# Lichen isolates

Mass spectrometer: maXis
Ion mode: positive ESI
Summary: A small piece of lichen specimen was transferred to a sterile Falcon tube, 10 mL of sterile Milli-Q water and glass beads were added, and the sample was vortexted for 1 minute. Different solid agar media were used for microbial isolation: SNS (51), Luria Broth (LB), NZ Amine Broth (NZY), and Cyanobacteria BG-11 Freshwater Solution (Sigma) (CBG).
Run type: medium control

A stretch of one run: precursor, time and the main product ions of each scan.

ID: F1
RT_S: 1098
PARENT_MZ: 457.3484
150.8169	56
173.0720	47
241.7871	44
242.0843	50
323.0065	37
323.1188	43
328.0229	44
358.2247	37
362.1379	40
375.8704	49
393.2084	29
413.3889	38
414.2716	43
420.3948	37
437.3217	46
454.2729	84
454.7736	51
455.3122	107
455.4308	36
457.3495	999
$$$$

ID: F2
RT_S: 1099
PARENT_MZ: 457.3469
135.0034	20
158.9685	27
173.0830	27
174.0768	20
183.9392	29
184.8960	24
196.0023	23
214.8737	23
215.9545	27
334.2532	31
335.7650	22
341.0703	23
380.9938	22
386.8982	20
392.6586	20
393.2119	20
395.2659	26
415.2090	22
416.4388	25
431.6559	20
432.6902	21
454.2360	27
454.2784	25
455.3199	151
455.7388	29
455.7813	24
457.3499	999
$$$$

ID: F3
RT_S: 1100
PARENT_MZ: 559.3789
139.0595	68
149.9532	44
158.9534	49
203.1522	53
219.1690	45
223.2540	44
226.9526	68
242.8938	48
243.9495	52
297.0315	70
312.8545	45
335.1161	62
423.8922	53
424.7941	53
426.8435	47
442.8591	55
447.9206	49
475.8838	55
485.3301	50
488.8838	59
502.8888	47
538.9838	64
542.9278	50
555.8544	65
557.2725	45
557.4066	57
559.3804	999
$$$$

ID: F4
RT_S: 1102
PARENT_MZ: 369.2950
81.0385	21
150.9706	20
179.0024	20
179.0583	21
199.0840	22
205.1362	22
211.1950	21
213.7567	22
221.2088	23
227.0397	20
236.0033	20
258.7680	31
278.1550	21
284.0278	23
285.0161	22
285.9710	20
299.0633	27
301.1399	27
311.2147	26
315.2691	21
318.9836	20
323.0488	20
323.1740	28
324.3199	25
347.9582	27
367.2340	50
367.2979	21
369.2968	999
$$$$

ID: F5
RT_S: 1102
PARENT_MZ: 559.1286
138.9439	89
162.0313	116
226.9498	114
238.9170	68
298.9129	72
335.8436	73
354.0810	80
354.8950	91
358.3370	82
361.0358	68
403.1615	70
435.4706	80
457.7741	79
474.7404	72
487.0175	68
488.4812	79
491.2299	73
498.9621	79
516.1800	72
531.7009	97
544.4614	70
551.4658	91
555.4297	68
555.8464	135
556.3856	85
556.8531	89
557.4654	68
559.1269	999
$$$$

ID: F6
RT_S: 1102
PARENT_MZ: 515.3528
158.9592	42
166.8061	46
173.0690	60
174.9357	52
226.9532	46
243.9391	42
245.9794	44
265.1169	42
270.2095	69
278.9489	44
289.2033	46
293.1497	45
299.0643	46
308.8936	50
343.2076	51
352.9621	51
359.2342	50
364.2765	58
373.1811	53
414.2221	46
447.3332	45
485.3367	57
495.3934	43
512.4391	47
513.3306	45
513.3777	44
513.4147	72
515.3521	999
$$$$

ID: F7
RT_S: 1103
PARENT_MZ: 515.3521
133.9410	54
133.9825	45
173.0768	51
206.0521	42
209.0398	46
226.9460	61
243.9407	61
287.2738	47
318.8803	54
348.9352	46
361.2059	42
363.4486	47
372.7812	54
373.2041	59
391.9903	56
423.2715	45
443.3555	51
445.2601	50
455.4263	45
457.3354	46
458.4981	46
460.5588	61
489.0706	43
497.2561	53
511.9604	54
512.3460	48
513.4183	48
515.3544	999
$$$$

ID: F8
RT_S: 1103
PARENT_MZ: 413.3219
132.9845	58
326.0856	72
333.3018	60
343.1185	58
352.7638	70
371.1620	69
374.3353	64
382.1776	66
393.3786	64
401.3570	78
411.3126	157
413.3219	999
$$$$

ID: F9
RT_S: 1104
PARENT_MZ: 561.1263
123.9423	74
140.0675	125
158.9752	111
166.9140	78
173.0715	72
207.1163	76
249.1673	68
306.2139	78
347.1862	74
359.8567	68
428.2571	84
454.2039	82
462.3881	64
469.9129	70
471.3291	70
488.0412	72
494.5038	84
510.3720	92
521.8157	90
558.5483	80
559.1310	999
559.3802	728
559.4401	150
559.5251	213
561.1320	230
$$$$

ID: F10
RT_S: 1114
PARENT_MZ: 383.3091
116.0642	82
159.1288	74
181.9440	82
201.9423	84
203.0412	89
233.1873	82
245.9958	95
247.8128	74
266.0063	78
269.9257	74
301.0821	80
302.1744	72
303.2582	74
305.1779	74
309.8268	80
310.0405	115
313.1004	117
318.9987	93
336.8301	74
353.0753	82
358.9448	101
362.0549	80
367.3337	66
376.2682	76
379.1848	72
380.8415	82
381.2939	76
383.3115	999
$$$$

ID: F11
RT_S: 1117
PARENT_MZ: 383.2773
103.0175	58
107.9662	56
181.9468	65
192.0046	58
227.9545	56
246.2270	56
253.7667	50
285.9237	58
290.0104	52
343.1460	65
363.2604	66
367.3497	60
369.1945	52
379.6541	69
381.0787	62
381.2768	62
383.2767	999
$$$$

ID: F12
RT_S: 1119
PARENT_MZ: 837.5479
171.8355	114
217.1134	111
226.9502	334
264.9389	111
265.9636	105
301.2115	97
303.2229	107
362.9250	107
365.2537	93
377.1791	111
421.3701	140
430.9006	138
430.9314	128
437.1769	105
441.8737	114
463.1171	93
467.3069	101
472.3457	93
566.8849	192
567.9014	114
569.4011	103
689.0664	149
717.6475	95
825.8231	101
828.8113	107
833.7609	145
834.7517	101
837.5505	999
$$$$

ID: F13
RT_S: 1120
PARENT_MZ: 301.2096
80.0204	62
100.1108	62
130.0788	54
165.9819	53
166.8446	48
169.1120	44
189.0561	44
240.2292	53
245.0781	62
257.2462	76
268.2728	63
270.2389	62
283.1848	42
288.9968	43
298.9541	44
299.1640	53
301.2103	999
$$$$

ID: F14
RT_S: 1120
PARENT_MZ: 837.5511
91.0232	114
173.0794	97
200.9727	99
217.1073	83
221.1672	85
222.1896	83
226.9483	275
227.9545	102
250.1831	97
375.3063	104
407.2158	89
408.3087	99
430.9138	190
436.9211	93
438.1701	93
442.2164	97
500.9690	110
566.8845	123
567.8818	116
634.8667	106
702.8165	89
777.7497	93
792.8925	85
820.7681	87
833.7647	157
833.8287	91
835.7785	99
837.5519	999
$$$$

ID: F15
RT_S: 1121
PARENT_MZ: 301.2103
56.0215	22
63.0599	24
111.1135	24
163.0872	21
173.1636	31
184.8868	26
193.1284	33
225.2055	30
227.9017	30
232.9785	31
237.1487	25
239.1451	36
239.2405	21
253.1865	22
256.7713	32
258.2552	27
272.9882	20
282.2801	23
283.1721	51
293.3206	27
296.0231	21
299.1525	22
299.3024	23
301.2112	999
$$$$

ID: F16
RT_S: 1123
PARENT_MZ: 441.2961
173.1007	30
184.8835	44
221.1380	26
222.9769	26
226.9561	25
265.9475	28
290.8069	28
302.2191	26
305.1844	35
309.0491	25
313.2620	32
327.3490	27
339.7545	40
371.0815	34
371.1673	48
373.1701	27
390.0154	35
399.1678	30
421.3551	27
438.2631	32
438.7835	29
439.1546	28
439.2341	34
439.2714	56
439.3298	31
439.3659	26
439.4072	27
441.2971	999
$$$$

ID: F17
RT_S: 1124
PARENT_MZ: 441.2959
153.1354	31
158.0834	33
186.1315	41
192.2001	34
192.8435	33
256.2994	40
271.1431	34
293.1296	32
307.7418	35
315.1554	55
316.2917	31
318.1066	35
321.3451	33
349.2704	50
371.1614	99
399.3387	33
416.4657	40
421.2846	34
422.3228	39
438.2343	31
438.2809	47
438.4197	46
438.8710	32
439.2479	61
439.3599	57
439.4083	53
439.4202	57
441.2977	999
$$$$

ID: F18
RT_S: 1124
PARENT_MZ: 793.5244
129.9883	85
151.0980	83
195.0054	104
205.1108	87
217.1106	199
226.9531	83
248.1603	96
250.1761	208
298.9167	91
301.2209	89
320.9670	87
321.8662	85
366.8760	89
379.3188	125
381.2992	87
408.2010	93
408.3121	154
441.3052	89
629.5701	85
649.0143	89
699.4028	104
709.7150	91
721.6898	110
724.2264	85
778.7338	93
789.5551	85
791.7173	170
793.5282	999
$$$$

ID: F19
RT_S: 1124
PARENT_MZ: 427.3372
95.0838	87
123.0865	100
158.9629	81
226.9506	200
237.1455	96
293.1194	85
294.9487	129
301.1972	77
313.1739	77
328.1453	83
357.1479	79
369.2026	71
382.9724	79
383.0114	75
386.2321	83
386.9908	87
387.1631	73
413.3239	77
420.8925	75
425.2295	83
425.2903	65
425.3257	67
425.3755	73
427.3345	999
$$$$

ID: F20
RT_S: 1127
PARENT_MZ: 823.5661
99.1137	78
150.1280	71
151.1516	78
158.9577	78
197.9735	68
226.9489	187
252.0598	78
266.9672	72
290.9286	60
328.9998	60
352.9022	59
393.8920	69
437.1914	60
441.3045	63
445.2655	68
602.3927	59
634.6782	65
681.5629	68
684.8664	63
720.8281	66
772.5244	92
781.5788	84
783.7336	66
785.7743	66
805.6879	63
820.2095	65
821.7427	62
823.5723	999
$$$$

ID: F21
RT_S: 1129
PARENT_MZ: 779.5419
132.9914	90
146.9799	83
158.9627	77
160.0284	76
173.0742	76
226.9449	186
226.9917	81
242.9484	76
302.9128	79
363.9118	77
371.1675	90
374.2045	98
414.3557	81
442.8593	77
449.9426	81
455.2990	94
463.4294	100
496.0099	79
549.8058	87
586.8769	85
589.1887	77
641.1403	85
651.8254	85
735.4629	81
737.0560	77
777.4706	98
777.5195	133
779.5492	999
$$$$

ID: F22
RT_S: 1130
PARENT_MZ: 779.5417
158.9629	270
226.9050	54
226.9495	146
265.2694	52
265.9578	84
268.9679	58
270.9726	54
288.8889	58
301.2058	50
325.0662	55
362.2424	53
374.8789	59
377.7089	61
394.2362	50
395.9650	58
437.2004	83
448.3065	50
490.8863	60
509.8872	52
513.9536	50
575.8116	59
606.9105	55
669.7425	50
710.2078	51
712.9633	53
777.2286	62
778.0337	57
779.5449	999
$$$$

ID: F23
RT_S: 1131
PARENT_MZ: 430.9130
98.0271	55
99.1139	43
129.9974	65
135.0007	52
154.9436	47
158.9648	98
177.2125	52
214.0977	46
216.9260	71
226.9520	999
227.9537	42
228.9521	49
229.0057	49
280.8974	43
283.2507	41
294.9365	68
320.8602	54
344.2709	48
362.2022	54
362.9137	79
387.0183	55
412.9114	49
419.3954	45
420.3375	60
427.2907	49
428.2652	50
428.3031	79
428.3319	231
$$$$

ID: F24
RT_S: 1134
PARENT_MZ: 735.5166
158.9623	52
162.0597	34
217.0964	31
226.9505	100
233.1144	38
246.2956	43
261.0952	33
301.1444	32
305.2615	36
322.7065	37
329.2485	42
430.9061	91
441.2934	40
443.2733	37
449.8977	31
531.3355	33
534.8970	37
538.7844	37
634.8697	34
668.8534	34
679.6494	31
690.8299	36
691.0653	33
718.6894	31
729.4379	34
731.7566	37
732.6559	31
735.5217	999
$$$$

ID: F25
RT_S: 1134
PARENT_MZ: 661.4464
106.8915	66
158.9683	56
249.9102	63
252.8765	55
260.1217	62
265.9513	65
270.9798	59
278.1426	53
302.2160	62
303.1267	53
395.1822	53
430.9153	62
436.4028	53
448.9821	62
456.8435	55
464.0868	67
467.7729	62
522.1541	56
525.9495	56
551.1245	51
557.2483	65
576.0757	51
613.3522	66
616.8371	59
657.9243	55
658.6545	65
659.4501	60
661.4504	999
$$$$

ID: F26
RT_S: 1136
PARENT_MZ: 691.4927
56.9446	32
175.9541	31
184.8932	29
197.9828	35
200.9496	36
201.9484	26
243.9465	28
269.9524	26
302.9104	27
317.9586	26
352.8965	42
389.9263	28
420.8875	29
421.9031	35
422.8848	35
509.5881	26
512.9859	29
513.9104	36
520.2056	26
521.1685	26
551.7563	26
554.8696	55
588.8824	30
602.0440	31
654.8708	29
657.9201	29
688.9542	35
691.4971	999
$$$$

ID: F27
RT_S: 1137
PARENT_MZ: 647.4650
158.8101	56
175.1336	50
226.9494	129
227.0643	57
237.2194	55
265.9641	75
281.3081	52
281.9327	61
301.2029	54
308.2662	57
321.2385	50
371.1586	55
371.2123	47
377.3693	60
385.9622	47
447.9366	76
452.9506	51
481.3474	69
484.0935	50
491.4271	56
515.2277	80
516.9096	49
535.1913	47
582.8691	72
608.8892	49
631.5601	50
645.3930	55
647.4676	999
$$$$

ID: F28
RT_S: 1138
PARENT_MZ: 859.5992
158.9632	55
216.9203	57
226.9513	254
228.9547	55
243.9451	74
263.0702	58
270.9698	57
290.9600	57
300.9784	54
301.2133	58
351.1146	59
369.9518	71
386.3064	59
401.8010	55
424.3135	63
427.3075	57
441.2969	999
442.1759	57
442.2982	316
442.3810	63
444.3129	65
447.8992	55
513.9590	67
575.2206	55
721.4662	55
760.6844	55
793.0518	55
857.7214	70
$$$$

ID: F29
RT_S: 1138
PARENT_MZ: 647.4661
94.0136	21
107.0313	20
158.9806	20
173.0824	21
217.1013	21
226.8812	20
226.9480	50
242.9303	19
265.9638	20
301.2095	20
329.2423	22
362.9269	21
373.3087	23
406.9677	20
430.9123	22
441.3138	20
443.8949	20
447.8943	31
488.6800	20
513.8728	20
514.0533	27
533.3185	24
613.3710	28
629.4207	20
635.6376	21
638.7927	21
644.4644	22
647.4678	999
$$$$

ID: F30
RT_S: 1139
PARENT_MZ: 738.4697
159.9907	65
166.0797	85
221.0286	76
226.9489	325
243.9520	69
261.1238	77
265.9643	110
319.1548	63
320.0621	71
320.2366	90
362.9259	68
362.9378	65
379.9211	90
397.2139	69
431.9068	63
441.3094	63
442.3094	107
469.9266	63
474.2253	65
493.5273	71
509.3889	63
566.8970	88
629.2359	71
634.8851	118
666.8156	74
735.5052	199
735.9818	80
738.4789	999
$$$$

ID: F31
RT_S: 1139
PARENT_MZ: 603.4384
81.9406	84
120.0015	66
136.0688	67
158.9637	77
173.0759	69
185.1179	87
197.9795	81
223.1672	72
226.9516	140
263.7710	81
265.9596	64
294.9403	97
330.2543	64
369.1365	61
371.1698	74
385.2232	64
401.9451	74
420.3457	64
429.7628	63
430.9059	143
516.3754	66
564.9509	63
569.3780	123
600.5635	71
601.4204	92
601.4672	66
601.5062	107
603.4451	999
$$$$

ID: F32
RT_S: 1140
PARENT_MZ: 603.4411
129.9861	57
158.9629	57
164.1464	73
173.0806	97
182.1857	56
197.9740	70
223.0573	64
226.9523	194
231.0585	47
243.1507	69
262.9959	47
303.8025	55
306.9919	61
329.2389	57
330.2581	66
333.9392	52
362.9245	55
401.9308	78
435.8953	59
441.2764	67
471.3175	56
575.3207	59
581.2507	51
586.4783	50
600.3687	56
600.4077	49
601.4392	91
603.4424	999
$$$$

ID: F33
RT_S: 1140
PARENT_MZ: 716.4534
198.1897	119
216.9847	105
218.0268	94
226.9521	94
297.1372	96
362.9332	115
388.7747	123
401.9405	94
416.1819	113
419.2245	96
426.6987	123
430.9122	136
437.1927	94
441.3008	343
581.2939	98
583.8928	153
647.6163	92
648.4751	171
650.8177	92
667.9471	102
673.9066	100
698.6142	102
699.9774	92
713.1982	92
713.4853	92
713.9654	94
714.5643	148
716.4583	999
$$$$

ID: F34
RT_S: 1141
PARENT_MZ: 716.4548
164.9376	61
175.9534	54
226.9495	212
243.9424	62
249.1519	61
265.9656	57
301.1299	83
301.2207	52
309.9768	55
311.2607	54
319.0052	52
329.2565	55
330.2396	61
369.9282	55
441.2971	143
442.3132	81
467.0833	63
489.3662	55
583.8759	81
647.4582	83
699.6635	76
700.4872	73
708.9355	53
713.6729	77
713.9814	100
714.4737	81
714.5847	61
716.4551	999
$$$$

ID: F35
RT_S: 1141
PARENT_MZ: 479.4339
125.1107	97
127.0730	86
137.0549	80
153.1994	95
159.1149	105
225.1466	150
226.9440	87
237.9491	113
274.1335	97
279.1353	78
321.3216	192
329.2312	93
329.2565	86
353.8866	89
355.2699	87
357.2568	86
419.3747	78
421.3632	122
423.3667	95
425.3712	91
441.1880	97
441.2955	638
442.3004	171
461.4258	311
462.3765	95
462.4294	150
477.2724	76
479.4382	999
$$$$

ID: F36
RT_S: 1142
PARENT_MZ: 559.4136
94.8820	69
129.9837	60
136.1105	76
226.9530	81
283.9510	60
288.1485	74
294.0776	60
302.2119	74
322.9596	63
335.9680	66
336.9208	63
356.0991	69
362.9182	74
390.1371	60
395.9730	90
427.1669	58
432.9743	58
449.3945	76
453.9797	64
474.3766	74
517.4111	61
522.8945	68
539.9758	64
555.8853	69
556.3406	60
557.3997	58
557.4443	122
559.4193	999
$$$$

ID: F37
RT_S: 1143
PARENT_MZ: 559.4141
100.1110	29
128.9510	27
174.9385	26
184.8899	30
217.1047	25
240.2758	24
257.1891	31
290.3013	28
313.7271	25
329.9431	31
349.2220	37
357.1443	28
362.9220	39
391.2386	34
411.2668	25
419.1833	35
420.8760	28
429.1273	32
455.2953	29
470.2934	31
504.4325	25
543.6032	26
556.4106	29
556.5801	26
557.3081	26
557.4424	27
557.4914	52
559.4163	999
$$$$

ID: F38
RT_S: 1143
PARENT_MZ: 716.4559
105.9857	126
153.0984	95
158.9593	99
226.9520	297
252.8823	99
289.9386	93
294.9388	95
295.1572	111
297.2432	88
299.1128	88
299.1954	90
301.1333	93
347.2498	90
397.0391	93
430.9230	93
441.2969	236
442.3259	90
444.8787	88
447.8929	130
469.9094	86
516.2122	88
657.4788	88
673.3066	88
699.6553	147
712.3206	126
713.1654	88
714.6597	97
716.4614	999
$$$$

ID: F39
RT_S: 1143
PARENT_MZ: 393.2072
150.0600	40
158.9679	67
274.7369	39
292.0334	48
299.2092	41
324.1769	44
324.2558	41
350.8865	47
391.1717	39
391.2304	67
391.2724	48
393.2086	999
$$$$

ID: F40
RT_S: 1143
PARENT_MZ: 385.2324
169.8844	60
226.9470	69
237.0106	57
269.9374	75
315.2059	62
316.1783	90
319.0834	53
338.3361	62
340.0590	71
359.1969	68
373.3161	60
383.0113	56
383.1622	36
383.2141	50
383.2672	134
383.3147	999
383.3597	84
385.2341	568
$$$$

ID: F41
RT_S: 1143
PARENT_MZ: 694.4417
101.0571	73
158.9635	85
174.1129	67
184.8926	58
208.9452	56
215.1793	66
217.1105	61
226.9525	83
304.9306	56
311.3098	87
362.9317	62
385.2308	70
420.8801	61
441.2839	61
494.2922	70
495.0004	77
502.3873	54
545.1356	66
558.8456	67
654.9703	56
663.9247	61
669.1941	80
691.4584	292
691.5767	56
691.9722	59
692.4673	161
692.6188	56
694.4504	999
$$$$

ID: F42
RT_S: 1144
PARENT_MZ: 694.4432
158.9616	64
161.1333	70
191.0703	69
210.2677	62
249.1488	89
279.1154	62
303.9234	69
305.2469	75
312.0688	78
342.2351	62
352.9100	72
355.0782	66
399.2152	80
418.9183	83
427.3109	86
470.9712	86
499.7141	106
556.8832	103
573.1640	86
593.9315	64
594.3602	66
640.3021	84
665.0430	67
691.4669	66
691.9716	66
692.4749	225
692.5451	80
694.4444	999
$$$$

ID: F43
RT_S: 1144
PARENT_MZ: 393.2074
62.9524	57
113.8808	68
117.9283	47
134.1002	52
149.0255	46
226.9527	51
241.9384	76
295.1605	42
322.2518	55
327.2311	47
337.2423	52
345.2388	44
373.2122	45
379.1569	55
389.3590	52
391.1165	44
391.2695	50
391.3172	46
393.2104	999
$$$$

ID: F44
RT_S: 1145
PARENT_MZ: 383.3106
107.9639	52
173.0825	59
186.8298	66
195.0581	54
234.1451	49
252.9044	45
273.2181	72
278.1685	51
287.1291	45
303.8714	57
315.1598	49
318.1313	52
337.1400	46
343.1230	49
362.6967	47
371.0237	47
381.2931	49
383.3126	999
$$$$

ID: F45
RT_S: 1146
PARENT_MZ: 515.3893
109.0793	21
158.9577	15
180.8258	15
198.9746	16
226.9576	19
230.1603	15
234.1541	15
242.9218	21
243.9423	16
255.7100	15
308.8948	17
311.0814	16
315.1208	15
329.3863	15
362.9255	20
401.9437	15
419.3092	16
422.3101	18
422.3592	15
423.0589	19
448.0829	15
457.2669	15
465.5229	15
475.1439	22
486.0737	17
512.6816	15
513.8134	17
515.3904	999
$$$$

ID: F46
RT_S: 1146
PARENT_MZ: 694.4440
200.9562	54
226.9483	81
265.9485	55
289.1797	49
304.9199	51
351.1436	57
362.9275	90
377.2330	48
417.3199	63
419.3500	53
420.8732	51
423.1899	56
440.3979	48
441.2918	77
458.8564	55
481.3855	61
527.8758	51
545.6464	53
584.8635	48
611.0457	51
658.9130	51
662.4532	48
672.6038	48
690.5977	48
691.4661	187
691.9539	55
692.4759	57
694.4474	999
$$$$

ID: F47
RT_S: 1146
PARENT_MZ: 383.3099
135.1231	58
148.0794	46
158.9577	51
164.8429	42
172.1147	46
177.2043	55
181.9413	34
213.0706	51
216.9374	46
220.1474	49
221.1230	41
244.8851	45
262.1439	49
284.9981	52
370.1500	42
380.3358	53
381.2229	29
381.2633	40
383.3112	999
$$$$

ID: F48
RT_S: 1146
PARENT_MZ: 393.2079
129.9858	45
134.0984	48
150.0306	57
212.0492	49
217.1661	52
221.1674	35
257.2687	36
259.9412	36
264.2621	49
289.0985	45
327.2154	36
369.0977	35
373.1543	38
377.0939	49
388.9269	37
390.2587	47
391.1965	55
391.2912	56
391.3682	46
393.2085	999
$$$$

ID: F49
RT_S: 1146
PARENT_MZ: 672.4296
193.1557	85
226.9523	216
239.9549	98
285.2703	81
299.2640	77
311.9279	85
322.8879	116
362.9208	195
429.7868	79
441.3078	77
468.8956	77
481.1541	81
537.8791	79
598.4086	77
605.4254	131
609.0646	77
618.8438	111
642.4439	100
657.6394	85
667.3954	79
668.6169	192
669.4846	83
669.6234	96
669.9069	92
670.2109	96
670.4467	103
670.6025	83
672.4297	999
$$$$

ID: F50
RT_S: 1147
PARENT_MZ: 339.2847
113.8595	57
190.8529	94
200.9107	58
243.1253	73
252.1482	75
252.8788	68
270.8543	86
298.0394	75
325.7120	65
326.1711	54
337.0890	49
337.1337	76
337.3260	60
339.2849	999
$$$$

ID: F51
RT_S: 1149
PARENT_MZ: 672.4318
165.0806	69
182.9679	50
226.9509	260
227.9554	48
230.9279	59
265.9491	64
265.9702	91
310.1904	50
330.2189	62
336.9608	53
392.8185	49
401.9476	90
469.9158	113
481.3244	57
503.4448	48
505.8546	60
533.3407	56
540.8869	57
605.9300	49
618.5616	48
662.4276	64
669.2993	51
669.4482	72
669.5825	55
669.6548	112
670.3192	51
670.6203	73
672.4329	999
$$$$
